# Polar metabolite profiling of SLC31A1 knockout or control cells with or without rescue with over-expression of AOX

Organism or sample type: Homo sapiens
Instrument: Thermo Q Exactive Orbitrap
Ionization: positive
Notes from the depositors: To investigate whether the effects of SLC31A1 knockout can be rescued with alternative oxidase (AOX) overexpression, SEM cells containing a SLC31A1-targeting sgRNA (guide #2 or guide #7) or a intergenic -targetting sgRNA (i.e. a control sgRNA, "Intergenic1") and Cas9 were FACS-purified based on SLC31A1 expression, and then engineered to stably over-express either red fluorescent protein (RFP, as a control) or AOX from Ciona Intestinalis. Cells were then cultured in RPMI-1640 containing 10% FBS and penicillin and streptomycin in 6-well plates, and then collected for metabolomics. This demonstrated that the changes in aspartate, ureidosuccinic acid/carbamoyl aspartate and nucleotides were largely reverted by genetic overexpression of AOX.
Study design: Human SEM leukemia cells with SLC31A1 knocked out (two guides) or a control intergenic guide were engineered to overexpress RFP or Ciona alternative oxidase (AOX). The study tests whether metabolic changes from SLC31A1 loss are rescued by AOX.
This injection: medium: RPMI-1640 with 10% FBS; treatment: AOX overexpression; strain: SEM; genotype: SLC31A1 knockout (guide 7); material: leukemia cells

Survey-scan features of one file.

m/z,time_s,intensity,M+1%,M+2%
101.071,760,2.1e6,-,-
366.065,762,8.3e5,14,3
371.021,763,4.4e5,15,-
164.103,769,8.9e5,-,-
101.071,779,5.0e6,-,-
101.071,783,5.4e6,5,-
322.076,800,4.6e6,12,2
344.058,800,3.1e6,12,2
100.087,800,1.6e6,4,-
367.133,800,6.2e5,14,-
304.066,800,4.4e5,12,-
101.071,802,3.8e6,-,-
360.032,803,4.1e5,-,-
203.103,805,4.2e5,-,-
164.103,816,7.9e5,-,-
128.954,816,6.0e5,-,-
155.127,817,1.8e6,-,-
137.104,817,8.9e5,-,-
101.071,839,2.2e6,-,-
184.124,847,5.4e5,-,-
128.954,847,4.2e5,-,-
175.119,848,2.5e7,7,-
185.127,848,1.2e7,0,-
164.103,850,9.1e5,-,-
164.103,856,9.5e5,-,-
164.103,898,9.5e5,-,-
164.103,913,1.0e6,-,-
164.103,921,1.0e6,-,-
164.103,927,1.0e6,-,-
128.954,941,1.1e6,-,-
164.103,941,1.0e6,-,-
164.103,951,1.1e6,-,-
176.103,969,5.8e5,-,-
164.103,974,1.1e6,-,-
176.103,980,8.7e5,7,-
164.103,990,1.6e6,-,-
128.954,1005,3.2e6,-,-
164.103,1005,2.6e6,5,-
234.918,1005,4.7e5,-,-
175.119,1005,4.0e5,-,-
164.103,1013,2.5e6,-,-
128.954,1013,6.3e5,-,-
128.954,1027,8.2e5,-,-
165.087,1036,6.8e6,-,-
168.946,1052,1.0e6,-,-
128.948,1061,7.6e5,-,-
146.165,1062,6.7e5,-,-
74.096,1062,5.2e5,-,-
128.953,1064,2.3e8,-,-
128.949,1067,1.9e6,-,-
128.914,1068,8.4e5,-,-
130.958,1070,2.0e6,-,-
208.938,1071,7.6e6,-,-
236.922,1071,1.5e6,-,-
358.917,1071,1.1e6,-,-
128.960,1071,9.7e5,-,-
727.816,1071,7.2e5,-,-
581.836,1071,4.4e5,-,-
84.963,1071,4.0e5,-,-
594.802,1071,3.8e5,-,-
592.801,1073,3.4e6,-,-
698.787,1073,3.0e6,11,4
128.957,1073,1.9e6,-,-
420.866,1073,1.8e6,-,-
358.891,1073,1.6e6,-,-
804.753,1073,1.4e6,-,-
764.730,1073,1.4e6,-,-
274.935,1073,1.2e6,-,-
844.767,1073,9.9e5,-,-
685.823,1073,8.6e5,-,-
169.980,1073,7.6e5,-,-
954.678,1073,6.9e5,-,-
319.902,1073,5.8e5,-,-
932.700,1073,5.5e5,-,-
605.790,1073,5.5e5,-,-
875.769,1073,5.3e5,-,-
403.884,1073,5.2e5,-,-
623.825,1073,4.7e5,-,-
104.008,1073,4.7e5,-,-
802.778,1073,4.6e5,-,-
886.759,1073,4.5e5,-,-
645.806,1073,4.3e5,-,-
128.945,1073,4.3e5,-,-
910.717,1073,4.2e5,-,-
813.770,1073,4.2e5,-,-
687.795,1073,4.0e5,-,-
250.949,1073,3.9e5,-,-
771.776,1073,3.8e5,-,-
340.880,1074,5.1e7,4,2
380.873,1074,3.1e7,-,-
446.845,1074,2.1e7,5,2
486.838,1074,1.1e7,5,3
552.811,1074,9.0e6,7,4
314.902,1074,4.1e6,-,-
614.806,1074,3.4e6,9,6
636.789,1074,3.3e6,8,5
658.771,1074,3.1e6,8,-
720.770,1074,2.0e6,12,-
782.768,1074,1.8e6,-,-
354.894,1074,1.4e6,-,-
698.760,1074,1.1e6,-,-
780.796,1074,7.6e5,-,-
234.905,1074,7.6e5,-,-
749.794,1074,7.5e5,-,-
316.919,1074,7.0e5,-,-
833.781,1074,6.5e5,-,-
950.732,1074,6.3e5,-,-
791.787,1074,6.1e5,26,-
234.908,1074,6.1e5,-,-
234.927,1074,5.3e5,-,-
612.832,1074,5.0e5,-,-
656.799,1074,4.0e5,-,-
398.883,1074,4.0e5,-,-
729.789,1074,3.8e5,-,-
466.840,1074,3.8e5,-,-
356.912,1074,3.8e5,-,-
128.953,1076,3.2e8,1,1
274.910,1076,9.0e7,2,2
168.946,1076,3.8e7,1,1
508.846,1076,4.5e6,9,4
928.755,1076,1.2e6,19,-
382.877,1076,8.3e5,-,-
665.817,1076,8.3e5,-,-
707.805,1076,7.8e5,-,-
948.758,1076,7.1e5,-,-
541.820,1076,5.2e5,-,-
625.784,1076,5.2e5,-,-
866.752,1076,4.7e5,-,-
209.973,1076,4.5e5,-,-
926.781,1076,4.1e5,-,-
234.918,1077,1.0e8,2,-
318.899,1077,1.5e7,-,-
402.881,1077,9.7e6,-,-
424.863,1077,9.6e6,7,3
296.917,1077,8.8e6,-,-
464.881,1077,6.4e6,6,3
486.864,1077,6.2e6,7,-
380.899,1077,4.7e6,-,-
526.883,1077,4.7e6,-,-
654.826,1077,4.4e6,10,5
252.928,1077,4.1e6,4,-
632.843,1077,4.1e6,10,-
592.827,1077,4.0e6,10,-
548.866,1077,3.9e6,-,-
716.824,1077,3.6e6,10,9
212.936,1077,3.1e6,-,-
738.808,1077,2.8e6,9,4
800.806,1077,2.6e6,12,5
884.788,1077,2.5e6,13,-
968.769,1077,1.8e6,-,-
610.860,1077,1.7e6,-,-
990.754,1077,1.6e6,15,-
760.785,1077,1.5e6,-,-
811.798,1077,1.0e6,26,-
826.735,1077,9.1e5,-,-
742.753,1077,9.0e5,-,-
769.804,1077,8.3e5,18,-
105.042,1077,6.6e5,-,-
696.814,1077,6.6e5,-,-
917.764,1077,5.8e5,-,-
82.026,1077,5.8e5,-,-
758.812,1077,5.5e5,-,-
862.804,1077,5.2e5,-,-
979.761,1077,5.1e5,-,-
674.831,1077,5.1e5,-,-
442.899,1077,4.8e5,-,-
946.785,1077,3.9e5,-,-
499.827,1077,3.8e5,-,-
570.844,1079,4.9e6,9,5
530.829,1079,3.8e6,-,-
676.804,1079,3.6e6,11,-
822.789,1079,2.6e6,-,-
906.771,1079,2.4e6,17,6
128.949,1079,2.2e6,-,-
694.841,1079,1.5e6,12,-
381.876,1079,1.2e6,-,-
128.993,1079,9.8e5,-,-
778.823,1079,9.6e5,16,-
864.777,1079,8.9e5,-,-
853.786,1079,7.1e5,23,-
895.780,1079,6.9e5,-,-
937.774,1079,6.2e5,-,-
643.834,1079,5.4e5,-,-
274.923,1079,5.0e5,-,-
959.750,1079,4.0e5,-,-
603.819,1079,4.0e5,-,-
128.938,1079,3.9e5,-,-
842.794,1080,6.0e5,-,-
718.797,1080,5.2e5,-,-
128.915,1082,9.1e5,-,-
634.815,1082,4.7e5,-,-
128.991,1087,7.3e5,-,-
128.914,1087,6.9e5,-,-
132.065,1089,4.1e5,-,-
128.949,1093,8.4e5,-,-
78.956,1095,1.1e6,-,-
568.782,1095,4.1e5,-,-
130.958,1096,7.2e5,-,-
396.847,1098,1.6e6,5,5
462.819,1098,9.6e5,8,8
